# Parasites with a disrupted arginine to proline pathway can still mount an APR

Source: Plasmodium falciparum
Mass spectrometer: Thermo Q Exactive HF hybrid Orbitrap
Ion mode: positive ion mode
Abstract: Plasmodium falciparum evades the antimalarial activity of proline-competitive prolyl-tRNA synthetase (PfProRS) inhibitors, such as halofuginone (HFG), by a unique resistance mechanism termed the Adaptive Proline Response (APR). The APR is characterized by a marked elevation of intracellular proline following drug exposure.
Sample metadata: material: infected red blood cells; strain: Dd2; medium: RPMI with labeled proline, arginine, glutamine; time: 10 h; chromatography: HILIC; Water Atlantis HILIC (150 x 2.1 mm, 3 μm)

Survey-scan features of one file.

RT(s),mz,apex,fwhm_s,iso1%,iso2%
664,194.154,4.0e5,2,-,-
664,118.086,1.5e6,6,-,-
664,242.641,1.0e6,1,-,-
664,102.128,5.2e5,6,-,-
664,144.982,4.7e5,3,-,-
664,160.181,4.7e5,2,-,-
664,167.013,7.4e5,2,-,-
665,147.162,9.7e5,5,-,-
665,141.000,7.9e5,4,-,-
665,158.027,2.3e6,4,-,-
665,216.085,1.5e6,6,-,-
665,100.075,3.6e6,3,-,-
665,112.112,1.4e6,3,-,-
665,118.065,7.9e5,7,-,-
666,100.075,3.4e6,1,-,-
666,199.188,7.8e5,6,6,-
666,197.173,5.8e5,8,-,-
666,124.087,5.5e5,2,-,-
666,74.096,1.4e6,1,-,-
667,163.133,5.8e5,7,-,-
667,130.159,7.5e5,2,-,-
668,100.075,3.3e6,2,-,-
668,74.096,1.5e6,3,-,-
668,141.000,9.3e5,3,-,-
669,184.073,8.0e5,1,-,-
669,147.162,9.4e5,1,-,-
669,167.013,7.7e5,5,-,-
669,102.128,4.4e5,2,-,-
669,100.075,3.8e6,5,-,-
669,118.065,7.3e5,1,-,-
670,118.065,7.9e5,7,-,-
670,112.112,1.2e6,4,-,-
670,118.086,1.3e6,4,-,-
670,147.162,9.3e5,3,-,-
670,130.159,7.2e5,4,-,-
670,163.133,6.1e5,13,-,-
670,124.087,5.9e5,2,-,-
670,144.982,4.0e5,4,-,-
671,141.000,9.8e5,1,-,-
671,84.960,6.7e5,8,-,-
671,214.095,4.1e5,22,-,-
672,74.096,1.4e6,2,-,-
672,125.986,1.8e6,4,-,-
672,172.133,9.0e5,6,-,-
672,146.162,5.6e5,11,-,-
672,130.159,7.5e5,2,-,-
672,197.173,5.5e5,16,-,-
673,74.096,1.4e6,3,-,-
673,158.027,2.9e6,7,-,-
673,185.076,2.7e6,2,-,-
673,141.000,1.0e6,3,10,-
673,77.038,4.0e5,36,9,-
674,184.075,8.4e5,1,-,-
674,72.081,8.1e5,1,-,-
674,130.159,7.1e5,3,-,-
674,129.139,3.9e6,6,-,-
674,118.086,1.3e6,1,-,-
674,112.112,1.2e6,2,-,-
674,160.181,4.8e5,21,-,-
674,144.982,4.4e5,19,-,-
675,118.086,1.2e6,1,-,-
675,141.000,9.6e5,2,-,-
675,184.068,7.2e5,3,-,-
675,112.112,1.1e6,6,-,-
675,102.128,4.6e5,36,-,-
675,72.081,7.5e5,3,-,-
677,196.169,3.8e6,1,-,-
677,74.096,1.3e6,3,-,-
677,118.086,1.2e6,1,-,-
678,172.133,8.5e5,7,-,-
678,72.081,7.3e5,2,-,-
678,147.162,7.0e5,2,-,-
678,125.000,4.3e5,11,-,-
678,125.986,1.6e6,2,-,-
678,129.102,1.1e6,3,-,-
678,158.027,1.8e6,1,-,-
678,171.149,4.5e5,45,-,-
679,158.027,2.3e6,2,-,-
679,141.000,1.0e6,6,-,-
680,129.139,3.5e6,2,-,-
680,199.188,8.2e5,20,-,-
680,130.159,7.6e5,12,-,-
680,222.029,4.3e5,15,-,-
680,196.169,4.2e6,4,-,-
680,72.081,6.9e5,2,-,-
680,104.107,6.2e5,10,-,-
680,389.120,2.2e6,10,11,3
681,125.986,1.7e6,3,-,-
681,329.230,1.5e6,8,-,-
681,185.070,6.8e5,11,-,-
681,129.139,3.4e6,2,-,-
681,147.162,8.2e5,2,-,-
681,118.086,1.3e6,5,-,-
682,196.169,4.1e6,3,-,-
682,216.085,1.7e6,5,-,-
682,84.081,4.1e5,12,-,-
684,118.086,1.3e6,4,-,-
684,112.112,1.0e6,2,-,-
684,172.133,7.5e5,2,-,-
684,118.065,7.3e5,2,-,-
684,184.069,6.8e5,2,-,-
684,130.086,6.4e5,6,8,-
684,84.081,4.5e5,8,-,-
684,74.096,1.1e6,2,-,-
685,124.087,6.1e5,14,-,-
685,172.133,7.6e5,1,-,-
686,167.013,7.5e5,22,-,-
687,112.112,9.7e5,3,-,-
687,147.162,7.9e5,5,-,-
687,100.076,3.2e6,2,-,-
687,216.085,1.7e6,4,-,-
687,74.096,1.3e6,3,-,-
688,231.116,1.1e6,59,-,-
688,141.000,9.8e5,7,-,-
688,118.065,8.2e5,6,-,-
688,190.163,1.7e6,2,-,-
688,100.076,3.8e6,5,-,-
688,197.173,5.8e5,7,-,-
688,118.086,1.3e6,4,-,-
688,112.112,1.0e6,2,-,-
688,172.133,8.1e5,3,-,-
689,74.096,1.1e6,1,-,-
689,196.169,4.1e6,7,-,-
689,172.133,8.0e5,1,-,-
690,72.081,7.6e5,9,8,-
690,158.027,2.5e6,5,-,-
690,216.085,1.7e6,4,-,-
691,147.162,8.1e5,1,-,-
691,184.069,7.1e5,1,-,-
691,125.986,1.7e6,4,-,-
691,179.128,1.1e6,1,21,-
692,158.027,2.3e6,2,-,-
692,130.159,7.5e5,3,-,-
692,196.170,4.0e6,1,-,-
692,118.086,1.4e6,5,-,-
692,112.112,1.0e6,3,-,-
692,172.133,8.7e5,3,-,-
692,147.162,7.8e5,4,-,-
692,129.139,3.5e6,12,-,-
692,252.163,5.8e5,6,29,-
692,190.163,4.7e5,2,-,-
693,74.096,1.4e6,6,-,-
693,118.066,7.3e5,2,-,-
693,216.085,1.7e6,4,-,-
693,141.000,1.1e6,4,-,-
693,196.170,4.0e6,4,-,-
693,100.076,3.6e6,4,-,-
693,118.065,7.3e5,3,-,-
693,72.081,7.1e5,2,-,-
693,184.069,4.7e5,2,-,-
694,84.960,6.3e5,7,-,-
694,125.986,1.7e6,3,-,-
694,199.189,7.4e5,2,-,-
695,130.159,6.6e5,1,-,-
695,147.162,7.0e5,2,-,-
695,72.081,6.0e5,1,-,-
696,130.159,7.2e5,4,-,-
696,172.133,8.6e5,7,-,-
696,125.986,1.6e6,1,-,-
696,112.112,1.1e6,3,-,-
696,163.133,6.8e5,16,-,-
696,72.081,6.4e5,1,-,-
696,147.162,8.2e5,2,-,-
697,158.027,3.0e6,1,-,-
697,216.085,1.8e6,1,-,-
697,141.000,1.1e6,2,-,-
697,72.081,5.8e5,1,-,-
697,125.986,1.6e6,1,-,-
698,158.027,2.6e6,1,-,-
698,489.114,2.6e6,6,16,3
698,185.077,2.2e6,2,-,-
698,167.013,7.3e5,12,-,-
698,72.081,6.0e5,3,-,-
699,118.086,1.3e6,3,-,-
699,112.112,9.8e5,1,-,-
699,158.027,2.6e6,2,-,-
700,74.096,1.3e6,5,-,-
700,100.075,3.6e6,1,-,-
700,141.000,1.0e6,2,-,-
700,112.112,9.5e5,1,-,-
700,172.133,7.9e5,1,-,-
700,147.162,6.3e5,1,-,-
700,196.169,4.1e6,5,-,-
701,125.986,1.7e6,5,-,-
701,112.112,9.7e5,3,-,-
701,199.188,8.2e5,6,-,-
701,130.159,7.4e5,3,-,-
702,179.128,2.6e6,2,-,-
702,118.086,1.2e6,2,-,-
702,194.154,4.6e5,6,-,-
702,187.225,1.6e6,12,-,-
702,125.986,1.5e6,1,-,-
702,118.065,8.0e5,6,-,-
703,100.076,3.2e6,2,-,-
703,129.139,3.2e6,2,-,-
703,118.086,1.3e6,3,-,-
703,206.055,1.1e6,2,-,-
703,84.960,6.7e5,10,-,-
703,197.173,5.7e5,7,-,-
703,124.087,5.8e5,10,-,-
705,100.076,3.3e6,1,-,-
705,130.159,8.1e5,4,-,-
705,118.065,7.1e5,3,-,-
705,125.986,1.6e6,3,-,-
705,112.112,9.1e5,3,-,-
705,206.055,7.8e5,3,-,-
705,147.162,6.7e5,4,-,-
705,124.087,5.4e5,4,-,-
705,118.065,7.2e5,3,-,-
705,158.027,3.0e6,2,-,-
705,216.085,1.9e6,33,-,-
705,141.000,1.0e6,5,-,-
705,163.133,5.6e5,3,-,-
706,197.173,4.6e5,2,-,-
707,172.133,8.5e5,1,-,-
707,72.081,5.7e5,2,-,-
707,158.027,2.5e6,4,-,-
707,130.159,7.2e5,3,-,-
707,129.139,2.9e6,4,-,-
707,74.096,1.3e6,8,-,-
707,172.133,1.0e6,1,-,-
707,112.112,8.3e5,3,-,-
708,118.065,7.2e5,1,-,-
708,179.128,5.2e5,3,-,-
708,197.173,4.8e5,1,-,-
710,74.096,1.3e6,3,-,-
710,112.112,8.7e5,5,-,-
710,206.055,6.2e5,11,-,-
710,118.086,1.3e6,3,-,-
710,102.128,4.5e5,5,-,-
710,141.000,8.9e5,2,-,-
711,194.154,4.2e5,4,-,-
711,197.173,5.0e5,1,-,-
711,100.075,3.7e6,3,-,-
711,185.630,6.0e5,1,-,-
712,84.960,5.9e5,1,-,-
712,141.000,9.4e5,3,-,-
712,147.162,6.2e5,4,-,-
712,185.128,3.5e6,3,19,-
712,369.249,1.6e6,6,-,-
712,130.159,8.2e5,4,-,-
712,72.081,5.7e5,4,-,-
712,194.154,4.7e5,1,-,-
712,118.086,1.2e6,1,-,-
713,141.000,8.8e5,2,-,-
713,199.188,7.8e5,7,7,-
713,84.960,6.2e5,1,-,-
713,102.128,4.4e5,2,12,-
713,187.225,1.5e6,2,-,-
713,74.096,1.3e6,2,-,-
713,172.133,9.3e5,8,-,-
713,147.162,6.3e5,1,-,-
713,194.154,4.1e5,1,-,-
714,100.075,3.8e6,2,-,-
714,129.139,2.8e6,6,-,-
714,125.986,1.7e6,8,-,-
714,118.065,8.2e5,5,-,-
714,124.087,6.0e5,8,-,-
714,197.173,5.3e5,3,10,-
714,167.013,6.8e5,6,-,-
716,72.081,5.3e5,6,-,-
716,141.000,9.2e5,3,-,-
716,124.087,5.0e5,2,-,-
716,158.027,2.6e6,3,-,-
716,163.133,5.8e5,5,-,-
716,197.173,5.4e5,5,-,-
716,118.065,7.7e5,5,-,-
716,147.162,5.2e5,1,-,-
717,112.112,6.7e5,2,-,-
717,124.087,5.0e5,1,-,-
717,74.096,1.3e6,4,-,-
717,130.159,7.4e5,1,-,-
717,112.112,8.5e5,4,-,-
717,473.119,7.5e5,6,-,-
717,102.128,4.5e5,8,-,-
717,171.149,4.0e5,38,-,-
718,167.013,6.9e5,3,-,-
718,124.087,5.4e5,6,-,-
718,194.154,4.5e5,2,-,-
718,100.075,3.6e6,4,-,-
718,130.159,7.3e5,1,-,-
720,199.188,6.9e5,1,-,-
721,187.225,1.2e6,1,-,-
721,84.960,6.1e5,2,-,-
722,141.000,1.0e6,2,-,-
722,100.075,3.5e6,3,-,-
722,130.159,7.9e5,4,-,-
722,163.133,6.1e5,4,-,-
722,197.173,5.5e5,9,8,-
722,125.986,1.7e6,8,-,-
722,74.096,1.3e6,3,-,-
722,118.086,1.3e6,6,-,-
722,172.133,8.6e5,2,-,-
722,112.112,7.3e5,4,-,-
722,167.013,6.1e5,7,-,-
722,147.162,5.8e5,6,-,-
722,72.081,5.5e5,4,-,-
722,194.154,4.1e5,1,-,-
723,141.000,8.8e5,2,-,-
723,194.154,4.0e5,3,-,-
724,129.139,2.5e6,2,-,-
724,172.133,8.8e5,1,-,-
725,100.075,3.6e6,5,6,-
725,84.960,6.4e5,3,-,-
725,187.225,1.4e6,1,-,-
726,141.000,1.0e6,2,-,-
726,118.065,7.2e5,4,-,-
726,74.096,1.3e6,6,-,-
726,72.081,5.4e5,4,-,-
726,102.128,3.9e5,3,-,-
726,129.139,2.4e6,1,-,-
726,130.159,8.2e5,2,-,-
726,112.112,7.5e5,2,-,-
727,118.086,1.2e6,3,-,-
727,172.133,9.0e5,4,-,-
727,100.075,3.5e6,1,-,-
727,129.139,2.3e6,2,-,-
727,199.188,7.5e5,5,7,-
727,124.087,4.9e5,3,12,-
728,158.027,2.9e6,12,-,-
728,141.000,9.8e5,3,-,-
728,130.159,7.4e5,1,-,-
728,72.081,5.2e5,3,-,-
729,74.096,1.2e6,3,-,-
729,112.112,6.9e5,4,-,-
729,163.133,5.6e5,2,-,-
729,129.139,2.2e6,2,-,-
729,147.162,4.8e5,2,-,-
729,124.087,4.8e5,3,-,-
730,194.154,4.6e5,2,-,-
730,163.133,5.4e5,2,-,-
731,118.065,6.9e5,1,-,-
731,72.081,4.3e5,2,-,-
731,147.162,5.7e5,2,-,-
731,231.116,1.2e6,55,-,-
731,197.173,5.6e5,2,-,-
732,141.000,8.3e5,2,-,-
732,100.075,3.6e6,3,-,-
732,130.159,7.4e5,3,-,-
732,125.986,1.6e6,4,-,-
732,172.133,8.9e5,5,-,-
732,163.133,5.5e5,4,-,-
732,72.081,4.9e5,2,-,-
732,196.170,4.0e6,13,-,-
732,118.065,7.4e5,3,-,-
732,124.087,5.2e5,2,-,-
733,100.076,3.7e6,2,-,-
733,130.159,7.6e5,1,-,-
733,118.086,1.2e6,7,-,-
733,102.128,4.4e5,4,-,-
733,74.096,1.3e6,6,-,-
733,147.162,5.0e5,3,-,-
733,112.112,7.2e5,3,-,-
734,129.139,2.2e6,3,-,-
734,194.154,4.1e5,3,-,-
734,100.076,3.5e6,1,-,-
735,118.086,1.1e6,2,-,-
735,118.065,7.1e5,1,-,-
735,72.081,5.0e5,3,-,-
736,158.027,2.7e6,3,-,-
736,216.085,1.7e6,6,-,-
736,141.000,9.5e5,3,-,-
736,84.960,6.6e5,4,-,-
736,130.159,7.7e5,3,-,-
736,118.065,7.6e5,4,-,-
736,124.087,5.0e5,1,-,-
736,194.154,4.4e5,2,-,-
737,100.075,3.6e6,5,6,-
737,147.169,2.3e6,1,-,-
737,84.960,6.4e5,2,-,-
737,184.073,3.6e6,9,-,-
737,172.133,8.5e5,3,-,-
737,74.096,1.3e6,4,-,-
737,167.013,6.3e5,3,-,-
737,163.133,6.1e5,4,-,-
738,125.986,1.6e6,3,-,-
738,118.086,1.3e6,2,-,-
738,112.112,6.5e5,4,-,-
738,129.139,2.1e6,2,-,-
738,130.159,7.8e5,2,-,-
738,147.162,4.6e5,3,-,-
738,102.128,4.0e5,6,-,-
738,197.173,5.2e5,3,8,-
738,72.081,4.4e5,1,-,-
739,118.065,6.5e5,1,-,-
739,84.960,6.1e5,2,-,-
739,124.087,4.3e5,1,-,-
739,118.065,7.2e5,2,-,-
739,130.159,7.0e5,1,-,-
740,100.075,3.4e6,2,-,-
740,124.087,5.0e5,2,-,-
740,72.081,4.4e5,3,-,-
740,129.139,2.0e6,1,-,-
740,187.225,1.4e6,1,-,-
740,118.086,1.1e6,1,-,-
740,147.162,4.6e5,5,-,-
740,118.065,5.9e5,2,-,-
741,172.133,9.0e5,3,-,-
741,112.112,6.1e5,4,-,-
741,158.027,3.2e6,5,-,-
